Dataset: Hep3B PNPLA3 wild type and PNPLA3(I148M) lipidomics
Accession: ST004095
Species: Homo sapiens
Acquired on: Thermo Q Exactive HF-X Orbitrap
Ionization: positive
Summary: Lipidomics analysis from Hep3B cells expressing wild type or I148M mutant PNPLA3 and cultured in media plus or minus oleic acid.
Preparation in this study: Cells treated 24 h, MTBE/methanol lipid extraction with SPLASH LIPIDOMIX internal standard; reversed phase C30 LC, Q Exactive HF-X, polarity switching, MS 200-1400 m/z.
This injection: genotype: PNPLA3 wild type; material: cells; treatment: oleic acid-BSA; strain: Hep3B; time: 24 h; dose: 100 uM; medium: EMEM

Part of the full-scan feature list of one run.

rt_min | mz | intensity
13.63 | 653.5496 | 6.5e5
13.63 | 654.5525 | 6.4e5
13.64 | 702.5421 | 4.7e6
13.64 | 754.5354 | 1.4e6
13.64 | 1502.1164 | 8.0e5
13.64 | 1556.1626 | 7.9e5
13.64 | 1389.0905 | 6.0e5
13.66 | 629.5501 | 5.1e6
13.66 | 792.5505 | 4.7e6
13.66 | 1132.7711 | 3.8e6
13.66 | 591.5344 | 2.2e6
13.66 | 860.6136 | 9.3e5
13.66 | 1544.1599 | 8.8e5
13.66 | 1530.1447 | 7.4e5
13.66 | 1564.1341 | 6.9e5
13.66 | 1483.9326 | 6.5e5
13.67 | 719.5772 | 4.1e6
13.67 | 798.6558 | 1.6e6
13.67 | 1540.1324 | 1.4e6
13.67 | 1177.0311 | 1.1e6
13.67 | 1149.7971 | 8.5e5
13.67 | 1363.0751 | 8.1e5
13.67 | 1154.7521 | 5.2e5
13.69 | 740.5559 | 5.8e5
13.70 | 313.2734 | 4.5e6
13.70 | 770.6026 | 2.1e6
13.70 | 1197.9608 | 6.9e5
13.70 | 1151.0163 | 5.9e5
13.72 | 669.5452 | 3.4e6
13.72 | 707.5003 | 3.0e6
13.72 | 614.4834 | 1.9e6
13.72 | 1178.0351 | 1.0e6
13.72 | 1364.0795 | 6.6e5
13.73 | 728.5587 | 3.0e6
13.73 | 387.2889 | 1.2e6
13.73 | 868.6068 | 1.0e6
13.73 | 902.8173 | 9.8e5
13.73 | 1284.0330 | 9.7e5
13.73 | 419.3152 | 5.6e5
13.75 | 663.4532 | 2.9e6
13.75 | 593.5136 | 1.3e6
13.76 | 1203.0469 | 2.0e6
13.76 | 1223.9775 | 1.4e6
13.76 | 804.5743 | 9.8e5
13.76 | 313.3210 | 9.7e5
13.76 | 683.6570 | 7.9e5
13.76 | 214.3906 | 7.6e5
13.76 | 658.5957 | 6.9e5
13.76 | 760.6673 | 6.0e5
13.76 | 677.4664 | 5.8e5
13.76 | 237.2211 | 5.2e5
13.78 | 822.5983 | 4.3e6
13.78 | 1263.8308 | 2.3e6
13.78 | 712.5877 | 1.2e6
13.79 | 774.5346 | 7.6e5
13.84 | 866.6545 | 1.4e6
13.84 | 452.3943 | 6.7e5
13.85 | 890.6369 | 1.5e6
13.85 | 842.5909 | 1.1e6
13.85 | 992.7011 | 7.4e5
13.87 | 970.7188 | 2.2e6
13.87 | 570.4572 | 2.0e6
13.87 | 667.6131 | 2.0e6
13.87 | 771.6376 | 1.3e6
13.87 | 717.6129 | 5.8e5
13.87 | 739.5730 | 5.2e5
13.87 | 384.3257 | 5.2e5
13.89 | 794.6055 | 4.7e6
13.89 | 865.6512 | 4.1e6
13.89 | 1106.7558 | 2.5e6
13.89 | 1181.0391 | 2.4e6
13.89 | 665.5982 | 2.0e6
13.89 | 707.6053 | 1.6e6
13.89 | 604.5062 | 1.1e6
13.89 | 551.5588 | 6.9e5
13.89 | 713.6553 | 6.6e5
13.89 | 1154.0766 | 6.3e5
13.89 | 1457.9208 | 6.1e5
13.89 | 918.6880 | 5.7e5
13.90 | 778.5750 | 2.9e6
13.90 | 610.5859 | 2.3e6
13.91 | 820.6219 | 2.8e6
13.91 | 1207.0547 | 2.1e6
13.91 | 313.2735 | 1.7e6
13.91 | 824.6143 | 1.7e6
13.91 | 843.5952 | 7.2e5
13.91 | 530.5297 | 7.1e5
13.91 | 264.2685 | 6.9e5
13.93 | 1234.0183 | 2.4e6
13.95 | 337.2734 | 4.4e6
13.96 | 339.2892 | 4.6e6
13.96 | 1260.0336 | 4.1e6
13.96 | 601.5188 | 3.6e6
13.96 | 619.5295 | 2.0e6
13.98 | 826.6299 | 1.1e6
13.98 | 663.5663 | 1.1e6
13.98 | 218.2113 | 5.6e5
13.98 | 1052.6915 | 5.4e5
14.01 | 1237.8143 | 1.8e6
14.01 | 1006.8600 | 8.6e5
14.03 | 274.2738 | 2.5e6
14.03 | 1011.9061 | 1.0e6
14.03 | 876.8009 | 8.4e5
14.03 | 903.8195 | 7.8e5
14.04 | 723.6015 | 3.5e6
14.04 | 729.6610 | 2.1e6
14.04 | 1027.9126 | 1.3e6
14.04 | 759.6736 | 5.6e5
14.05 | 745.6555 | 3.6e6
14.05 | 822.5977 | 2.7e6
14.05 | 1005.8563 | 1.3e6
14.07 | 748.6133 | 2.0e6
14.07 | 944.7026 | 1.0e6
14.08 | 641.5975 | 1.1e6
14.08 | 722.5958 | 9.6e5
14.08 | 271.1514 | 7.6e5
14.08 | 1012.9089 | 7.1e5
14.08 | 352.2455 | 6.9e5
14.08 | 725.6870 | 6.7e5
14.08 | 290.2688 | 5.8e5
14.10 | 658.6246 | 9.4e5
14.10 | 655.5658 | 9.4e5
14.12 | 818.5660 | 1.9e6
14.12 | 640.5624 | 7.5e5
14.12 | 719.6495 | 6.3e5
14.12 | 618.5816 | 6.2e5
14.15 | 846.6000 | 6.1e6
14.15 | 772.6204 | 2.3e6
14.15 | 712.5869 | 1.8e6
14.15 | 707.4964 | 1.3e6
14.15 | 369.3512 | 7.7e5
14.16 | 792.5506 | 2.6e6
14.16 | 691.5271 | 2.5e6
14.16 | 686.5734 | 2.4e6
14.16 | 629.5499 | 2.0e6
14.16 | 717.5421 | 1.5e6
14.16 | 910.6359 | 9.9e5
14.16 | 633.5814 | 9.1e5
14.16 | 769.5906 | 8.4e5
14.16 | 733.5162 | 6.9e5
14.16 | 866.2018 | 6.3e5
14.16 | 732.5893 | 5.8e5
14.18 | 860.6141 | 9.0e5
14.18 | 1353.8612 | 8.0e5
14.18 | 704.6306 | 7.0e5
14.19 | 888.6463 | 2.0e6
14.19 | 1120.7707 | 1.2e6
14.19 | 700.6067 | 6.2e5
14.19 | 827.6331 | 6.2e5
14.22 | 636.5557 | 3.3e6
14.22 | 636.6027 | 1.1e6
14.24 | 592.5659 | 4.3e6
14.24 | 574.5553 | 3.6e6
14.24 | 614.5478 | 3.5e6
14.24 | 768.5880 | 1.4e6
14.24 | 891.6652 | 1.1e6
14.24 | 665.5118 | 1.0e6
14.25 | 807.6345 | 2.9e6
14.25 | 660.5562 | 1.1e6
14.25 | 1152.7979 | 8.0e5
14.25 | 666.5137 | 7.8e5
14.25 | 1202.0977 | 5.3e5
14.27 | 848.6128 | 1.5e6
14.27 | 438.3787 | 7.5e5
14.28 | 610.5393 | 6.8e6
14.28 | 796.6206 | 5.3e6
14.28 | 1198.0889 | 2.6e6
14.28 | 626.5136 | 2.5e6
14.28 | 890.6630 | 1.8e6
14.28 | 1229.0626 | 5.5e5
14.30 | 605.5836 | 5.3e6
14.30 | 826.5718 | 4.3e6
14.30 | 788.5294 | 2.7e6
14.30 | 1398.1486 | 2.7e6
14.30 | 788.5486 | 2.6e6
14.30 | 570.5464 | 1.8e6
14.30 | 299.2578 | 1.7e6
14.30 | 346.3330 | 1.5e6
14.30 | 683.4997 | 1.5e6
14.30 | 938.6752 | 1.1e6
14.30 | 789.0233 | 7.9e5
14.30 | 1255.0753 | 5.4e5
14.31 | 667.5269 | 3.2e6
14.31 | 820.5840 | 2.8e6
14.31 | 878.5843 | 1.1e6
14.31 | 844.5795 | 1.1e6
14.31 | 1610.2078 | 7.5e5
14.31 | 363.2889 | 6.6e5
14.31 | 681.5810 | 6.2e5
14.33 | 662.5713 | 6.2e6
14.33 | 781.6195 | 3.5e6
14.33 | 862.6297 | 1.3e6
14.33 | 645.5444 | 1.1e6
14.33 | 1425.1643 | 8.1e5
14.33 | 1430.1235 | 7.5e5
14.34 | 788.6817 | 5.6e6
14.34 | 762.6385 | 2.0e6
14.34 | 579.5345 | 1.3e6
14.34 | 1391.1027 | 1.1e6
14.34 | 1455.1318 | 7.4e5
